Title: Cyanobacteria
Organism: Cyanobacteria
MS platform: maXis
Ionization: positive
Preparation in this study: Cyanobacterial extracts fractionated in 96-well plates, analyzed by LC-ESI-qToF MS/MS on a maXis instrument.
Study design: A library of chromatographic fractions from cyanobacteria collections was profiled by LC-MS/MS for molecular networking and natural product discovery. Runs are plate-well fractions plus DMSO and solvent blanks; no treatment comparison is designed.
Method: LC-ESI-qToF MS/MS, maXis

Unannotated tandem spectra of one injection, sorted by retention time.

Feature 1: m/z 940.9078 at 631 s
intense, above 20% of base peak: 522.5950 523.5995. moderate, 5-20%: 158.9607 221.9836 226.9515 265.9626 288.9255 409.8608 430.9110 495.5816 613.2924. faint, below 5%: 356.1823 362.9267 498.9098 522.6715 524.5994 531.0905 535.3740 804.8520 808.7327 872.1487 924.3684.

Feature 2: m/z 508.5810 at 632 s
intense, above 20% of base peak: 508.5804. moderate, 5-20%: 441.3017 442.3015 465.3840. faint, below 5%: 183.1058 215.1308 254.2724 256.3015 257.2996 271.3125 285.3370 366.1145 371.1741 437.2362 438.0060 438.1893 439.1439 443.0398 447.1338 449.8061 459.2814 506.2344.

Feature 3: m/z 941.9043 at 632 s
intense, above 20% of base peak: 522.5956 523.5982. moderate, 5-20%: 226.9519 265.9584 430.9208 498.8908 523.6677 524.6066 803.7343. faint, below 5%: 158.9729 179.1042 227.9539 253.1375 293.0744 297.9877 362.9400 433.2454 434.3315 509.5807 569.2160 585.1771 741.8607.

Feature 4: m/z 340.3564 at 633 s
intense, above 20% of base peak: 340.3569. moderate, 5-20%: 191.9110 203.0303 215.0578 216.9270 219.0899 235.1101 237.1409 270.9716 271.1308 276.6958 278.8918 338.1971 338.3420.

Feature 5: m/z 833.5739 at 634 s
intense, above 20% of base peak: 226.9516 430.9112 447.2802 591.3455 605.3680 831.4724 833.5782. moderate, 5-20%: 158.9635 180.1178 197.9661 297.1726 299.1946 315.2004 373.1783 432.3344 441.3091 519.3355 555.2563 566.8925 619.3862 729.5682 731.4669.

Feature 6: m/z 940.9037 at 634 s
intense, above 20% of base peak: 522.5961 523.6016. moderate, 5-20%: 226.9509 227.9509 265.9649 362.9187 430.9036 524.6021 527.3953 634.8632. faint, below 5%: 158.9679 247.2191 292.1075 318.8628 415.1684 437.2024 520.5887 573.0592 609.7928 718.8239 724.5074 770.8594.

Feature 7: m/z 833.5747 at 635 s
intense, above 20% of base peak: 226.9498 325.2022 373.1811 833.5742. moderate, 5-20%: 158.9629 285.1339 318.1844 345.1397 387.2447 403.2501 405.2160 431.2704 480.5447 498.9049 566.8882 580.7512 591.3543 592.3517 605.3589 620.3859 702.8599 770.8331.

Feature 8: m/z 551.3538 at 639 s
intense, above 20% of base peak: 551.3539. moderate, 5-20%: 129.9876 186.0860 217.1145 267.1517 280.8895 282.2889 340.3516 341.3610 430.9209 441.3051 442.2982 465.2488 477.3140 481.2557 482.2623 485.7870 486.3882 503.2438 548.4111 549.2393 549.3403.

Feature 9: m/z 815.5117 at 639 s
intense, above 20% of base peak: 813.6021 815.5137. moderate, 5-20%: 108.0829 226.9521 249.2101 265.9624 313.2855 332.2897 338.2774 395.0239 399.3117 401.1991 401.3028 430.9184 441.2921 452.3885 455.3070 494.5692 543.9410 545.0046 546.4133 689.4235.

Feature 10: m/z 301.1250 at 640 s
intense, above 20% of base peak: 301.1242. moderate, 5-20%: 133.0874 165.0168 184.8902 283.1758 284.1848 298.3037 298.3415 299.1104 299.2165 299.3173.

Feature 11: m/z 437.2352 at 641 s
intense, above 20% of base peak: 437.2351. moderate, 5-20%: 145.1124 252.8802 320.8631 321.1477 369.9699 371.1567 408.4022 434.2556. faint, below 5%: 176.1196 214.2466 232.9689 242.8412 261.0606 337.2013 365.2647 368.2187 391.2740 434.3219 435.1519 435.2059 435.2668.

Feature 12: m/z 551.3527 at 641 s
intense, above 20% of base peak: 340.3518 551.3491. moderate, 5-20%: 122.0938 142.0787 245.1355 280.0190 291.2399 296.2989 435.2931 448.3623 476.2265 481.2633 482.2611 492.5696 503.2382 509.4130 519.8292 533.2653 548.3400 548.4218 549.2912 549.3377.

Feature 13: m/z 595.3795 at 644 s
intense, above 20% of base peak: 252.8750 525.2853 595.3801. moderate, 5-20%: 129.9902 177.1124 184.8988 210.1278 217.0989 230.1110 311.3452 320.8570 323.9695 339.1574 347.2062 388.8484 411.9392 428.8495 457.8544 501.8295 526.2862 550.5586 593.4789.

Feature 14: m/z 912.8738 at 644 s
intense, above 20% of base peak: 226.9484 494.5654 495.5725. moderate, 5-20%: 158.9657 195.0064 260.8207 265.9672 283.2669 362.9265 388.8387 390.9553 423.2541 442.0524 442.3036 477.3630 480.5539 496.5578 496.6530 508.5936 508.6878 538.2524 818.4507.

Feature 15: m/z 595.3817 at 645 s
intense, above 20% of base peak: 595.3831. moderate, 5-20%: 142.0627 146.9988 158.9672 185.8927 217.1032 226.9536 254.8761 261.1035 294.9435 335.1263 362.9282 388.8568 441.2909 538.6355 547.6574 552.4982 576.6055 592.6401 593.3334 593.3703 593.5513.

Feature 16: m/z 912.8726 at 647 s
intense, above 20% of base peak: 494.5642 495.5663. moderate, 5-20%: 182.8364 226.9502 271.8896 339.1620 362.9280 369.8904 404.8431 430.9169 479.2292 480.5456 492.4867 496.5634 511.6086 573.0493 573.9454 630.8096 664.7004 735.5427 909.6229 910.6194.

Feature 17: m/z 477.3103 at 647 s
intense, above 20% of base peak: 135.0023 151.0316 178.9709 207.0000 242.2775 256.2661 256.3011 259.0712 260.8875 289.1452 301.1810 306.1545 339.0209 406.2701 441.3150 441.7668 459.2838 466.6512 466.9436 475.2953 475.3645 477.3122.

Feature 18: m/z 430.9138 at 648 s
intense, above 20% of base peak: 158.9636 226.9500 429.3166. moderate, 5-20%: 122.0897 184.1413 207.1260 247.1126 327.1937 416.2557 428.2880 429.1705. faint, below 5%: 90.9746 127.1486 133.0874 135.0926 149.0253 197.9743 217.1790 281.2265 313.3106 320.8585 429.4119.

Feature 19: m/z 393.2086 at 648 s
intense, above 20% of base peak: 393.2086. moderate, 5-20%: 157.0040 226.9466 312.9232 390.2597. faint, below 5%: 325.0910 326.9957 354.9697 377.3230 390.3109 391.1877.

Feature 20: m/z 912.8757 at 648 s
intense, above 20% of base peak: 226.9504 494.5660 495.5655. moderate, 5-20%: 200.9488 238.1164 265.9580 299.2635 308.2511 321.2375 352.7607 363.1043 373.1781 400.8125 415.1438 441.2914 446.8936 495.9246 496.5732 522.5975 641.4366 777.7985 868.2963.

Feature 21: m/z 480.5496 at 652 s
intense, above 20% of base peak: 441.2955 480.5506. moderate, 5-20%: 442.3002. faint, below 5%: 127.1083 151.9774 152.0314 188.8464 207.0804 226.9515 242.2871 265.9627 276.7025 337.1367 341.2054 343.9830 351.2451 355.2168 395.1193 411.2361 461.0321 478.5132 478.7811.

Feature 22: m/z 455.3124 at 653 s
intense, above 20% of base peak: 455.3132. faint, below 5%: 189.0130 209.0783 239.1432 252.8738 254.2849 308.3244 320.8630 322.8734 329.1754 390.2989 413.2657 420.2486 426.2884 442.5367 446.2457 452.1895 452.2945 452.4816 453.2166 453.2766 453.7949.

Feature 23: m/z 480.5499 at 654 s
intense, above 20% of base peak: 441.2947 480.5497. moderate, 5-20%: 200.0943 436.3160 442.2976. faint, below 5%: 129.8401 157.0987 158.1132 242.2836 256.3119 267.8906 269.3030 345.0834 362.7250 407.2012 407.2333 425.0770 434.1734 440.2996 443.3110 477.2138 477.3189.

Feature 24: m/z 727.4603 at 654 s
intense, above 20% of base peak: 685.4260 727.4565. moderate, 5-20%: 132.9887 136.1169 216.9267 226.9471 253.8756 270.9812 288.0428 362.9225 375.1906 391.3141 418.3413 457.3124 510.3037 545.3018 592.8026 658.4002 685.5719 686.4393 693.5737 724.4478.

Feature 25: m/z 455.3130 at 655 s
intense, above 20% of base peak: 455.3129. faint, below 5%: 133.0851 163.1124 175.0149 184.8888 218.9217 244.1056 289.0853 331.0557 348.0439 391.1841 413.2479 420.4730 424.8308 437.4891 446.0271 452.2064 452.5188 453.2295 453.4134 453.5019 453.7822.

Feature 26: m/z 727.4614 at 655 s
intense, above 20% of base peak: 686.4341 727.4573. moderate, 5-20%: 134.0835 158.9602 220.9377 226.9492 234.1343 252.8736 291.1928 306.2032 494.5558 513.5099 524.8273 542.4564 590.8145 592.8004 663.4111 663.5307 685.4340 724.5513 724.9996 725.4629.

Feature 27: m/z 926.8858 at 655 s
intense, above 20% of base peak: 226.9488 494.5641 495.5681. moderate, 5-20%: 133.0828 158.9677 175.0018 190.1640 225.0720 270.9760 306.1857 321.8763 326.1252 354.8945 362.9314 498.9145 510.5743 607.2505 651.8776 653.2860 799.5688 800.5428 860.5285.

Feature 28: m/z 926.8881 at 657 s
intense, above 20% of base peak: 494.5663 495.5686. moderate, 5-20%: 226.9995 294.9482 345.1617 353.2137 472.9026 496.5665 497.3092 497.5902 503.2548 508.5760 522.5976 566.2418 593.2650 605.9148 653.2900 799.5511 871.6320. faint, below 5%: 354.9402 470.1323 785.7910.

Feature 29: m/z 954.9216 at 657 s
intense, above 20% of base peak: 226.9504 522.5957 523.5981. moderate, 5-20%: 123.0417 265.9563 348.9139 430.9082 430.9371 438.4988 487.2656 494.5702 494.9020 498.8994 522.7075 524.6063 533.2810 536.2266 536.6277 647.9161 711.2138 736.6823 889.5995.

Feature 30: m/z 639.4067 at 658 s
intense, above 20% of base peak: 639.4076. moderate, 5-20%: 115.0535 221.1512 226.9471 227.9632 235.1286 253.2581 295.9301 333.9461 340.0007 362.9203 379.1892 464.5304 497.3359 506.9292 520.5756 537.3519 550.3060 558.2578 569.3172 583.8927 620.6690.

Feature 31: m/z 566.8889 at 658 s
intense, above 20% of base peak: 158.9639 226.9501 294.9383 362.9233 430.9176. moderate, 5-20%: 160.0691 251.1151 258.9531 264.2679 280.3032 298.9370 312.3571 320.1902 352.3950 364.9314 431.2430 439.2111 467.3444 520.5438 520.5801 562.8523 565.3590.

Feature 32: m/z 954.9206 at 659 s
intense, above 20% of base peak: 522.5984 523.6029. moderate, 5-20%: 158.9630 161.0173 226.9502 265.9713 272.9774 322.8704 349.1445 391.2636 441.3116 498.9140 508.9253 524.6022 525.6467 617.8063 782.2134 852.2965 866.3926 889.5693 950.5850 951.5642.

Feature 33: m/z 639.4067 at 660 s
intense, above 20% of base peak: 639.4081. moderate, 5-20%: 122.0940 136.1123 158.9633 173.1505 184.9200 221.1360 226.9502 265.9543 273.1348 283.2639 284.2552 293.1695 295.8679 306.2067 336.9228 431.9346 569.3152 581.3934 606.3910 636.3478 637.4453.

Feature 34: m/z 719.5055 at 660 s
intense, above 20% of base peak: 719.5071. moderate, 5-20%: 133.0843 158.9614 173.0981 226.9512 231.0987 242.1753 245.1609 265.9768 289.2534 299.0913 336.3217 401.9409 469.9389 495.5700 512.9464 581.8591 629.5004 653.3727 715.4087 717.3592 717.5649.

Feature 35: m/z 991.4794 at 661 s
intense, above 20% of base peak: 991.4749. moderate, 5-20%: 280.1458 455.3092. faint, below 5%: 174.1388 226.9474 242.9199 253.0575 256.9541 313.1936 362.9240 434.3590 456.3174 523.6044 558.5518 562.5289 760.7994 786.8091 942.7975 987.5153 988.5306 989.5986 989.7368.

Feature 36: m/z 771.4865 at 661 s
intense, above 20% of base peak: 226.9495 362.9232 430.9097 566.8845 771.4861. moderate, 5-20%: 121.0951 158.9648 200.9562 227.9472 265.9573 294.9743 300.9764 338.1118 430.9891 491.0862 498.9046 499.9012 567.9097 634.8334 634.8808 704.6176 731.8200.

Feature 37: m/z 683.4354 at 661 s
intense, above 20% of base peak: 683.4299. moderate, 5-20%: 129.9850 165.0011 177.1671 200.9534 201.1481 226.9454 257.1487 261.1184 279.9189 430.9122 456.3074 461.9881 493.3029 585.3773 613.3441 614.3408 617.4268 638.5321 664.4370 681.3784 681.5739.

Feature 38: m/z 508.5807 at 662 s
intense, above 20% of base peak: 508.5785. moderate, 5-20%: 441.2969. faint, below 5%: 157.0535 210.1182 232.9811 239.0874 256.2936 281.9507 283.1216 301.1803 305.9659 360.7257 371.9979 421.2114 437.2237 442.2638 463.0670 468.4232 476.8087 505.2874 506.5630 507.0752.

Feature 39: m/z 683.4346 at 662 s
intense, above 20% of base peak: 683.4326. moderate, 5-20%: 252.0802 318.8513 362.9291 613.3351 614.3477 680.4808. faint, below 5%: 150.1252 158.9675 205.0426 226.9507 243.9404 257.7684 298.2824 325.0544 340.9543 381.0931 447.2462 546.9893 598.3366 612.6008 681.5068.

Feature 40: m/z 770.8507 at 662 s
intense, above 20% of base peak: 122.0982 158.9669 226.9505 252.8772 294.9388 362.9280 430.9135 498.8921 524.8602 566.8843 634.8635 702.8580 767.4736. moderate, 5-20%: 71.9693 245.0701 270.2211 278.0508 337.1020 395.8661 438.5003 456.8321 491.3026.

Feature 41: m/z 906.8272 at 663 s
intense, above 20% of base peak: 226.9499 362.9236 494.5573 903.5523 904.5698. moderate, 5-20%: 271.0856 294.9312 296.9399 363.8245 364.9263 368.9791 430.9191 440.5201 498.9008 520.2518 550.3273 566.8824 606.2772 634.8680 661.2194 702.8452 770.8589.

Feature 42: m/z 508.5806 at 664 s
intense, above 20% of base peak: 508.5805. faint, below 5%: 107.9651 142.0543 155.0699 158.9654 178.1307 226.9522 230.1107 256.3050 269.2642 272.2181 287.1420 289.7549 306.9040 331.1952 381.1924 407.1896 422.2499 441.3075 506.3260 506.5277 506.5743.

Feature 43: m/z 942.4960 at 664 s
intense, above 20% of base peak: 226.9508 280.1446 366.1778 508.5753 522.5986 523.5972 925.4730 942.4923. moderate, 5-20%: 159.0759 252.8843 281.1443 362.9242 367.1797 429.1208 430.9094 469.9422 494.5720 498.2681 803.4692 878.7030 909.0441 939.6735.

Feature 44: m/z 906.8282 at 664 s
intense, above 20% of base peak: 226.9499 494.5695 634.8766 903.5723 904.5695. moderate, 5-20%: 253.0679 262.1742 294.9402 303.1672 362.9190 430.9240 438.3352 438.5095 458.3350 480.5370 522.6168 566.8862 608.2703 702.8676 735.5517 770.8437 863.0326.

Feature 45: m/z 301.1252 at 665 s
intense, above 20% of base peak: 301.1247. moderate, 5-20%: 134.0836 142.0910 184.8889 213.1619 231.0627 252.8684 259.1355 259.2092 283.1654 284.1716 298.3486 299.1133 299.1477 299.1860 299.2218 299.3464.

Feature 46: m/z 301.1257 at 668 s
intense, above 20% of base peak: 301.1252. moderate, 5-20%: 129.0495 184.8938 226.1507 243.1234 255.1705 259.1505 283.1716 299.1147 299.1491 299.1766 299.2053.

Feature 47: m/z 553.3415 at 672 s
intense, above 20% of base peak: 497.2749 498.2799 550.6271 551.3504. moderate, 5-20%: 103.0360 156.0696 170.9699 200.9476 208.0945 212.2437 226.9503 322.3503 331.1567 333.1634 432.8748 441.2088 465.2402 493.5410 499.2801 550.6843 551.6235 553.3476.

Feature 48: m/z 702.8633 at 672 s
intense, above 20% of base peak: 158.9617 226.9494 362.9252 430.9118 566.8788. moderate, 5-20%: 127.0741 129.9848 160.9710 173.0763 204.9767 226.9773 309.9856 430.9660 431.9100 437.1963 440.2271 519.3729 664.9186 699.3844 700.3904 700.4589 701.2399.

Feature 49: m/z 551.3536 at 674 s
intense, above 20% of base peak: 551.3548. moderate, 5-20%: 105.8496 155.0674 180.9764 187.0591 191.0408 221.0416 240.2621 268.2951 280.3130 282.3227 357.2838 365.2279 378.3407 481.2622 482.2636 497.2883 498.2762 505.4468 508.5379 548.5283 549.3236.

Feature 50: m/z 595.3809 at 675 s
intense, above 20% of base peak: 595.3799. moderate, 5-20%: 155.0650 184.1012 215.0727 226.9466 257.1116 294.9366 311.2361 327.0503 349.1818 456.8368 490.5372 493.5526 497.2739 524.8235 525.2858 528.2465 547.2969 561.2905 592.3590 593.3331 593.3804.

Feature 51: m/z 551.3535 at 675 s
intense, above 20% of base peak: 481.2588 551.3559. moderate, 5-20%: 98.0122 171.0620 215.0785 226.1188 226.9533 227.1945 243.1183 254.2822 282.2761 377.2268 422.2144 482.2679 492.5490 508.5479 521.3298 529.3998 534.5091 548.6067 549.3378 549.4150.

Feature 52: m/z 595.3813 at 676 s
intense, above 20% of base peak: 525.2839 595.3808. moderate, 5-20%: 199.0933 226.9592 255.1553 282.3324 325.0229 331.1696 359.1632 362.9225 373.1244 375.1956 391.9011 430.9186 449.3078 497.2795 509.2888 526.2890 592.6699 593.3187 593.3729 593.8752.

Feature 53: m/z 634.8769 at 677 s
intense, above 20% of base peak: 158.9623 226.9504 362.9275 430.9171. moderate, 5-20%: 145.1008 173.0772 185.1149 260.2329 295.9511 363.9202 364.2810 382.2994 392.9262 413.2700 431.9188 498.8981 499.9441 569.3179 570.3283 614.5871 632.4569 632.6506.

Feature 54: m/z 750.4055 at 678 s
intense, above 20% of base peak: 683.4349 709.3771 710.3822 711.3779 712.3797 746.8474. moderate, 5-20%: 215.1481 216.9238 227.2060 228.1490 243.9314 305.2253 447.9248 480.7988 494.5628 571.2304 693.3469 696.3420 701.5532 729.8146 747.8452 748.4247.

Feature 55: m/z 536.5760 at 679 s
intense, above 20% of base peak: 284.2899 536.5762. moderate, 5-20%: 226.9530 265.9580 285.2888 520.5740 534.3361 534.8422. faint, below 5%: 130.9921 187.0610 187.1481 197.9709 242.2829 270.3189 282.3080 283.1681 336.9195 353.8519 362.9273 469.3234 506.7609 533.1865.

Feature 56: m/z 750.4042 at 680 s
intense, above 20% of base peak: 709.3755 710.3816 711.3765. moderate, 5-20%: 158.9597 219.2039 226.9496 265.0696 347.0113 439.3298 461.2821 482.5228 560.8727 631.4324 641.4142 683.4452 693.3431 694.3768 712.3747 713.3763 714.4359 746.8377 747.8489.

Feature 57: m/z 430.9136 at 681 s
intense, above 20% of base peak: 226.9514. moderate, 5-20%: 120.0813 149.1346 158.9648 178.1252 184.8922 195.0558 221.1330 226.9122 227.9591 228.9615 316.9285 320.8608 361.2368 365.1056 387.0304 388.3432 415.2613 428.2577 429.3218.

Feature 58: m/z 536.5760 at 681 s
intense, above 20% of base peak: 284.2909 536.5746. moderate, 5-20%: 265.9641 285.2966 534.5900. faint, below 5%: 129.9904 158.9642 173.0798 174.0132 200.9511 226.9539 279.1642 286.3005 304.9680 351.1662 470.3300 491.3123 493.2554 495.2953 521.1196 533.3465 533.8502.

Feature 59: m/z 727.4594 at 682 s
intense, above 20% of base peak: 727.4609. moderate, 5-20%: 155.1023 158.9657 166.1262 167.1411 200.9629 214.1369 247.2071 270.9716 320.8603 352.8252 362.9257 366.9497 389.8441 397.2473 507.3421 525.1818 574.8532 657.3623 685.4320 686.7261 687.3834.

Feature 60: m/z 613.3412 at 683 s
intense, above 20% of base peak: 613.3410. moderate, 5-20%: 158.9568 179.1045 199.0882 209.0386 226.9473 227.9483 259.2448 281.1004 308.3078 320.8711 347.1617 403.2999 406.0946 474.1895 481.2630 547.3270 577.9018 579.4866 610.6473 611.1780 611.4431.
